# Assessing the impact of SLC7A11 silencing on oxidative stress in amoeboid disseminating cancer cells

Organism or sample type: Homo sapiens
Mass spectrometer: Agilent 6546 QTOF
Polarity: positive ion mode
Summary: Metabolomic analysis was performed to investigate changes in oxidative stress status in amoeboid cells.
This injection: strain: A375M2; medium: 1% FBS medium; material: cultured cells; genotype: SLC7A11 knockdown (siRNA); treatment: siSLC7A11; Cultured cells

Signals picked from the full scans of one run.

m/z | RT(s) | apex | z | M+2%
352.338 | 8 | 6.6e3 | - | -
689.511 | 8 | 5.2e3 | - | -
481.260 | 9 | 1.2e4 | - | -
657.365 | 9 | 8.7e3 | - | -
560.469 | 9 | 7.7e3 | - | -
593.453 | 9 | 5.3e3 | - | -
101.107 | 10 | 1.9e4 | - | -
350.890 | 10 | 1.6e4 | - | -
104.106 | 10 | 1.5e4 | - | -
220.933 | 10 | 1.2e4 | - | -
574.458 | 10 | 8.6e3 | 1 | -
569.311 | 10 | 7.4e3 | - | -
418.878 | 10 | 7.0e3 | - | -
282.903 | 11 | 2.2e4 | - | -
412.860 | 11 | 1.4e4 | - | -
134.099 | 11 | 8.0e3 | - | -
266.926 | 11 | 6.5e3 | - | -
396.883 | 11 | 5.5e3 | - | -
474.831 | 12 | 1.9e4 | - | -
328.896 | 12 | 1.5e4 | - | -
458.854 | 12 | 1.4e4 | - | -
355.367 | 12 | 8.1e3 | - | -
554.596 | 12 | 7.6e3 | 1 | -
588.810 | 12 | 6.0e3 | - | -
232.889 | 12 | 5.9e3 | - | -
216.913 | 12 | 5.7e3 | - | -
542.818 | 12 | 4.9e3 | - | -
128.019 | 13 | 2.5e4 | 1 | 13
162.973 | 13 | 2.1e4 | - | -
218.910 | 13 | 1.1e4 | - | -
215.920 | 13 | 1.0e4 | - | -
170.927 | 13 | 9.0e3 | - | -
627.648 | 13 | 8.7e3 | 1 | -
125.986 | 13 | 8.6e3 | - | -
182.962 | 13 | 7.5e3 | - | -
124.939 | 13 | 5.3e3 | - | -
186.006 | 14 | 2.0e4 | - | -
100.956 | 14 | 7.2e3 | - | -
113.946 | 14 | 4.9e3 | - | -
136.930 | 15 | 2.3e4 | - | -
140.001 | 15 | 2.0e4 | - | -
174.877 | 15 | 1.5e4 | - | -
168.912 | 15 | 8.7e3 | - | -
220.882 | 15 | 6.7e3 | - | -
210.888 | 16 | 6.8e3 | - | -
112.006 | 16 | 4.9e3 | - | -
143.154 | 18 | 1.1e4 | - | -
126.967 | 18 | 5.5e3 | - | -
252.864 | 19 | 1.3e4 | - | -
116.088 | 19 | 5.3e3 | - | -
282.892 | 20 | 1.3e4 | 1 | -
320.850 | 20 | 8.4e3 | - | -
512.777 | 20 | 5.5e3 | - | -
120.935 | 21 | 1.9e4 | - | -
233.890 | 21 | 1.1e4 | - | -
109.942 | 21 | 1.0e4 | - | -
304.885 | 21 | 6.7e3 | - | -
334.845 | 21 | 5.7e3 | - | -
466.773 | 21 | 5.4e3 | - | -
450.808 | 22 | 1.2e4 | - | -
118.947 | 22 | 1.0e4 | - | -
340.845 | 22 | 5.8e3 | - | -
642.736 | 23 | 6.9e3 | - | -
258.881 | 23 | 6.3e3 | - | -
224.885 | 23 | 5.6e3 | - | -
226.897 | 23 | 4.9e3 | - | -
434.842 | 24 | 1.2e4 | - | -
218.889 | 24 | 8.6e3 | - | -
100.963 | 24 | 6.1e3 | - | -
225.902 | 24 | 5.8e3 | - | -
456.825 | 24 | 5.5e3 | - | -
824.714 | 25 | 6.0e3 | - | -
288.841 | 25 | 5.1e3 | - | -
321.872 | 26 | 6.3e3 | - | -
648.750 | 26 | 5.7e3 | - | -
626.770 | 27 | 1.2e4 | - | -
255.943 | 27 | 9.8e3 | - | -
632.789 | 27 | 6.6e3 | - | -
818.700 | 27 | 5.4e3 | - | -
414.840 | 28 | 1.2e4 | - | -
802.732 | 28 | 8.9e3 | - | -
1000.680 | 28 | 5.3e3 | - | -
418.868 | 28 | 4.9e3 | - | -
201.101 | 28 | 4.8e3 | - | -
196.916 | 29 | 1.7e4 | - | -
206.928 | 29 | 7.2e3 | - | -
402.857 | 29 | 5.2e3 | - | -
207.923 | 29 | 5.0e3 | - | -
604.790 | 30 | 1.6e4 | - | -
118.086 | 30 | 9.5e3 | - | -
978.692 | 30 | 6.6e3 | - | -
394.850 | 30 | 6.3e3 | - | -
780.771 | 31 | 5.3e3 | - | -
398.873 | 32 | 1.3e4 | - | -
590.802 | 33 | 1.5e4 | - | -
396.828 | 33 | 5.2e3 | - | -
962.742 | 33 | 4.9e3 | - | -
531.405 | 34 | 2.3e4 | 1 | 12
1154.654 | 34 | 5.6e3 | - | -
942.728 | 35 | 8.7e3 | - | -
1116.733 | 35 | 6.9e3 | - | -
252.143 | 36 | 1.2e4 | - | -
358.881 | 36 | 1.0e4 | - | -
126.054 | 37 | 1.6e4 | - | -
766.765 | 37 | 1.4e4 | - | -
178.974 | 37 | 6.1e3 | - | -
402.859 | 37 | 4.9e3 | - | -
574.835 | 38 | 1.4e4 | - | -
1078.765 | 38 | 1.2e4 | - | -
1292.673 | 38 | 1.0e4 | - | -
1140.670 | 38 | 5.3e3 | - | -
726.838 | 39 | 1.7e4 | - | -
1294.663 | 39 | 5.5e3 | - | -
619.754 | 39 | 5.2e3 | - | -
1080.743 | 40 | 1.2e4 | - | -
528.896 | 40 | 1.1e4 | - | -
1102.721 | 40 | 8.3e3 | - | -
1294.653 | 40 | 6.2e3 | - | -
1276.722 | 40 | 5.2e3 | - | -
728.818 | 41 | 1.6e4 | - | -
904.780 | 41 | 1.3e4 | - | -
902.801 | 41 | 1.2e4 | 1 | 30
159.963 | 41 | 7.3e3 | - | -
1308.634 | 41 | 6.1e3 | - | -
1109.695 | 41 | 5.1e3 | - | -
750.797 | 42 | 9.2e3 | - | -
114.091 | 42 | 6.5e3 | - | -
1270.693 | 42 | 6.0e3 | - | -
610.813 | 42 | 5.9e3 | - | -
160.964 | 42 | 5.5e3 | - | -
880.822 | 42 | 5.5e3 | - | -
757.769 | 42 | 5.0e3 | - | -
926.761 | 43 | 9.5e3 | - | -
1118.691 | 43 | 8.4e3 | - | -
1468.633 | 43 | 5.8e3 | - | -
1468.657 | 43 | 5.1e3 | - | -
490.841 | 43 | 5.0e3 | - | -
100.075 | 43 | 4.9e3 | - | -
918.769 | 44 | 1.7e4 | 1 | -
581.808 | 44 | 1.4e4 | - | -
1100.767 | 45 | 5.3e3 | - | -
1452.671 | 45 | 4.9e3 | - | -
1132.679 | 46 | 8.0e3 | 1 | -
1276.705 | 46 | 7.2e3 | - | -
942.747 | 46 | 5.1e3 | - | -
405.845 | 47 | 1.3e4 | - | -
1094.732 | 47 | 1.1e4 | - | -
1254.727 | 47 | 6.6e3 | - | -
1490.612 | 47 | 6.0e3 | - | -
1314.674 | 47 | 5.0e3 | - | -
1100.743 | 48 | 9.7e3 | - | -
551.868 | 48 | 6.0e3 | - | -
177.974 | 49 | 7.0e3 | - | -
1308.643 | 49 | 5.6e3 | - | -
1116.710 | 50 | 1.4e4 | 1 | 34
1122.721 | 51 | 5.5e3 | - | -
356.892 | 52 | 9.1e3 | - | -
1314.653 | 52 | 7.0e3 | 1 | -
704.859 | 52 | 6.1e3 | - | -
568.846 | 52 | 5.3e3 | - | -
940.748 | 53 | 1.7e4 | - | -
392.883 | 53 | 7.0e3 | - | -
572.858 | 54 | 1.6e4 | - | -
198.961 | 54 | 1.3e4 | - | -
1468.635 | 54 | 5.8e3 | - | -
924.783 | 55 | 1.2e4 | - | -
956.716 | 55 | 1.1e4 | - | -
1138.692 | 55 | 8.8e3 | - | -
391.884 | 57 | 7.9e3 | - | -
1330.619 | 57 | 5.1e3 | - | -
748.820 | 58 | 1.3e4 | - | -
764.786 | 59 | 2.1e4 | - | -
1122.730 | 59 | 6.2e3 | - | -
110.939 | 59 | 5.8e3 | - | -
1118.697 | 59 | 5.7e3 | - | -
918.786 | 60 | 6.4e3 | - | -
603.787 | 64 | 6.1e3 | - | -
1154.659 | 64 | 5.2e3 | - | -
354.859 | 65 | 5.5e3 | - | -
394.872 | 66 | 8.2e3 | - | -
419.085 | 66 | 7.1e3 | - | -
1160.673 | 66 | 5.0e3 | - | -
962.729 | 67 | 9.1e3 | - | -
770.801 | 68 | 7.4e3 | - | -
946.765 | 68 | 6.8e3 | - | -
214.927 | 69 | 1.7e4 | - | -
1468.646 | 69 | 4.8e3 | - | -
780.753 | 71 | 1.4e4 | - | -
200.900 | 71 | 6.0e3 | - | -
942.736 | 71 | 4.9e3 | - | -
375.904 | 72 | 9.6e3 | - | -
396.895 | 73 | 2.0e4 | - | -
1154.656 | 75 | 5.0e3 | 1 | -
786.767 | 76 | 1.1e4 | - | -
984.709 | 76 | 7.0e3 | - | -
198.917 | 76 | 6.9e3 | - | -
594.839 | 77 | 8.5e3 | - | -
200.928 | 79 | 1.2e4 | - | -
196.916 | 84 | 1.8e4 | - | -
610.806 | 84 | 1.6e4 | - | -
158.968 | 86 | 1.3e4 | - | -
808.748 | 86 | 5.9e3 | - | -
122.913 | 86 | 5.0e3 | - | -
409.852 | 90 | 5.0e3 | - | -
394.850 | 91 | 7.8e3 | - | -
632.787 | 92 | 8.3e3 | - | -
201.101 | 92 | 7.3e3 | - | -
394.839 | 101 | 6.6e3 | - | -
818.699 | 101 | 4.9e3 | - | -
824.723 | 102 | 5.7e3 | - | -
202.924 | 103 | 1.6e4 | - | -
418.877 | 104 | 1.0e4 | - | -
550.869 | 106 | 6.5e3 | - | -
808.746 | 109 | 5.8e3 | - | -
236.909 | 109 | 5.7e3 | - | -
228.923 | 109 | 5.0e3 | - | -
391.884 | 110 | 5.1e3 | - | -
824.714 | 112 | 6.5e3 | - | -
226.897 | 114 | 5.0e3 | - | -
214.927 | 116 | 2.2e4 | - | -
396.885 | 116 | 9.2e3 | - | -
420.855 | 116 | 5.6e3 | - | -
314.878 | 117 | 5.3e3 | - | -
802.736 | 118 | 6.3e3 | - | -
178.897 | 118 | 5.0e3 | - | -
197.923 | 119 | 7.4e3 | - | -
444.799 | 119 | 7.2e3 | - | -
410.817 | 122 | 1.0e4 | - | -
648.753 | 122 | 7.2e3 | - | -
406.852 | 123 | 8.4e3 | - | -
764.785 | 123 | 7.6e3 | - | -
376.903 | 123 | 7.6e3 | - | -
413.851 | 123 | 5.0e3 | - | -
218.889 | 124 | 1.1e4 | - | -
626.770 | 124 | 1.0e4 | - | -
396.890 | 124 | 9.0e3 | - | -
236.909 | 126 | 5.3e3 | - | -
626.785 | 127 | 5.2e3 | - | -
594.831 | 127 | 4.9e3 | - | -
302.891 | 129 | 1.2e4 | - | -
212.879 | 129 | 8.8e3 | - | -
396.897 | 129 | 8.0e3 | - | -
174.877 | 130 | 5.0e3 | - | -
780.756 | 131 | 6.4e3 | - | -
450.810 | 133 | 1.1e4 | - | -
440.860 | 133 | 6.6e3 | - | -
230.889 | 135 | 1.3e4 | - | -
158.968 | 136 | 9.8e3 | - | -
246.934 | 137 | 1.6e4 | - | -
176.979 | 137 | 8.3e3 | - | -
282.904 | 137 | 5.1e3 | - | -
846.695 | 137 | 4.9e3 | - | -
321.871 | 138 | 5.9e3 | - | -
434.844 | 139 | 2.1e4 | - | -
214.927 | 141 | 2.2e4 | - | -
456.826 | 142 | 9.8e3 | - | -
224.885 | 142 | 7.5e3 | - | -
654.768 | 143 | 5.6e3 | - | -
786.767 | 143 | 5.2e3 | - | -
198.962 | 144 | 5.4e3 | - | -
117.931 | 145 | 1.6e4 | - | -
959.960 | 145 | 6.7e3 | - | -
414.852 | 145 | 4.8e3 | - | -
226.896 | 147 | 6.1e3 | - | -
185.892 | 147 | 5.1e3 | - | -
642.738 | 148 | 6.6e3 | - | -
824.719 | 148 | 5.1e3 | - | -
271.916 | 151 | 6.1e3 | - | -
670.736 | 152 | 4.8e3 | - | -
126.936 | 153 | 1.2e4 | - | -
233.890 | 153 | 7.3e3 | - | -
376.905 | 153 | 5.9e3 | - | -
198.962 | 153 | 5.2e3 | - | -
552.858 | 154 | 5.0e3 | - | -
252.865 | 155 | 6.5e3 | - | -
216.921 | 155 | 5.3e3 | - | -
396.891 | 156 | 7.5e3 | - | -
320.851 | 156 | 5.4e3 | - | -
214.927 | 157 | 2.2e4 | - | -
242.916 | 158 | 9.2e3 | - | -
258.881 | 158 | 8.1e3 | - | -
304.886 | 158 | 7.9e3 | - | -
278.905 | 159 | 8.5e3 | - | -
255.944 | 159 | 5.4e3 | - | -
298.869 | 160 | 1.7e4 | - | -
218.910 | 161 | 8.8e3 | - | -
109.942 | 162 | 1.5e4 | - | -
118.947 | 162 | 1.2e4 | - | -
197.923 | 162 | 7.3e3 | - | -
356.892 | 162 | 5.9e3 | - | -
206.929 | 162 | 5.8e3 | - | -
418.867 | 162 | 5.5e3 | - | -
216.897 | 162 | 4.8e3 | - | -
282.892 | 163 | 2.0e4 | 1 | 28
217.913 | 163 | 7.5e3 | - | -
236.886 | 163 | 5.2e3 | - | -
418.852 | 164 | 6.2e3 | - | -
572.835 | 164 | 6.0e3 | 1 | -
594.805 | 164 | 4.9e3 | - | -
100.963 | 165 | 2.2e4 | - | -
464.847 | 165 | 9.1e3 | - | -
104.940 | 165 | 6.7e3 | - | -
532.822 | 165 | 6.5e3 | 1 | 30
118.974 | 165 | 5.5e3 | - | -
101.964 | 165 | 5.1e3 | - | -
209.924 | 166 | 2.1e4 | - | -
288.896 | 166 | 7.9e3 | - | -
466.844 | 166 | 6.4e3 | 1 | -
344.097 | 166 | 5.5e3 | - | -
161.927 | 166 | 5.0e3 | - | -
189.935 | 167 | 1.3e4 | 2 | -
131.471 | 167 | 8.6e3 | - | -
309.889 | 167 | 7.9e3 | 2 | -
418.842 | 167 | 6.9e3 | 2 | -
309.391 | 167 | 6.1e3 | - | -
122.466 | 167 | 5.7e3 | - | -
378.863 | 167 | 5.4e3 | - | -
200.937 | 168 | 2.2e4 | - | -
307.941 | 168 | 1.7e4 | - | -
111.459 | 168 | 1.6e4 | - | -
120.953 | 168 | 1.4e4 | - | -
286.913 | 168 | 1.3e4 | - | -
220.921 | 168 | 9.0e3 | - | -
308.891 | 168 | 8.7e3 | - | -
221.956 | 168 | 8.7e3 | - | -
124.961 | 168 | 8.0e3 | - | -
162.919 | 168 | 7.5e3 | - | -
143.969 | 168 | 6.8e3 | - | -
288.909 | 168 | 6.4e3 | - | -
238.919 | 168 | 6.2e3 | - | -
297.906 | 168 | 5.9e3 | - | -
298.903 | 168 | 5.7e3 | - | -
210.425 | 169 | 1.1e4 | - | -
334.890 | 169 | 1.1e4 | - | -
102.951 | 169 | 7.0e3 | - | -
221.909 | 169 | 6.9e3 | - | -
119.964 | 169 | 6.3e3 | - | -
244.412 | 169 | 5.3e3 | - | -
206.894 | 169 | 5.0e3 | - | -
220.909 | 170 | 1.7e4 | - | -
244.945 | 170 | 9.2e3 | - | -
216.950 | 170 | 7.2e3 | - | -
201.919 | 170 | 6.5e3 | - | -
201.420 | 170 | 6.4e3 | - | -
335.889 | 170 | 5.6e3 | - | -
266.926 | 171 | 1.9e4 | 1 | -
112.006 | 171 | 1.8e4 | - | -
101.953 | 171 | 1.3e4 | - | -
200.919 | 171 | 1.3e4 | - | -
210.923 | 171 | 1.1e4 | 2 | -
243.912 | 171 | 9.7e3 | - | -
145.446 | 171 | 8.6e3 | - | -
336.888 | 171 | 7.1e3 | - | -
448.869 | 171 | 7.1e3 | - | -
145.945 | 171 | 6.8e3 | - | -
190.898 | 171 | 5.9e3 | - | -
308.942 | 171 | 5.9e3 | - | -
309.939 | 171 | 5.6e3 | - | -
450.867 | 171 | 5.6e3 | - | -
259.899 | 171 | 4.8e3 | - | -
111.957 | 172 | 2.0e4 | - | -
111.009 | 172 | 1.8e4 | 1 | -
138.972 | 172 | 1.8e4 | - | -
144.946 | 172 | 1.7e4 | - | -
130.948 | 172 | 1.2e4 | - | -
115.956 | 172 | 9.3e3 | - | -
103.943 | 172 | 6.3e3 | - | -
244.910 | 172 | 6.3e3 | 2 | -
139.973 | 172 | 6.2e3 | - | -
222.942 | 172 | 6.2e3 | - | -
140.970 | 172 | 5.5e3 | - | -
268.947 | 172 | 5.4e3 | - | -
102.961 | 172 | 5.2e3 | - | -
334.902 | 173 | 5.7e3 | - | -
218.929 | 174 | 1.6e4 | - | -
959.954 | 174 | 5.4e3 | - | -
384.964 | 175 | 2.3e4 | - | -
310.891 | 175 | 8.9e3 | - | -
144.101 | 175 | 8.7e3 | - | -
218.185 | 175 | 8.0e3 | - | -
959.963 | 175 | 5.4e3 | - | -
428.928 | 176 | 1.1e4 | - | -
356.907 | 176 | 7.8e3 | - | -
263.145 | 176 | 7.4e3 | - | -
204.956 | 176 | 7.2e3 | - | -
126.127 | 176 | 6.5e3 | - | -
424.892 | 176 | 5.1e3 | - | -
272.943 | 177 | 1.7e4 | 1 | -
164.920 | 177 | 1.7e4 | - | -
408.917 | 177 | 1.1e4 | - | -
332.873 | 177 | 9.9e3 | - | -
340.930 | 177 | 8.6e3 | - | -
400.859 | 177 | 8.5e3 | - | -
476.904 | 177 | 7.8e3 | - | -
536.834 | 177 | 7.6e3 | - | -
544.892 | 177 | 7.1e3 | - | -
288.919 | 177 | 6.8e3 | - | -
612.879 | 177 | 6.5e3 | - | -
191.076 | 177 | 6.0e3 | - | -
600.281 | 177 | 5.5e3 | - | -
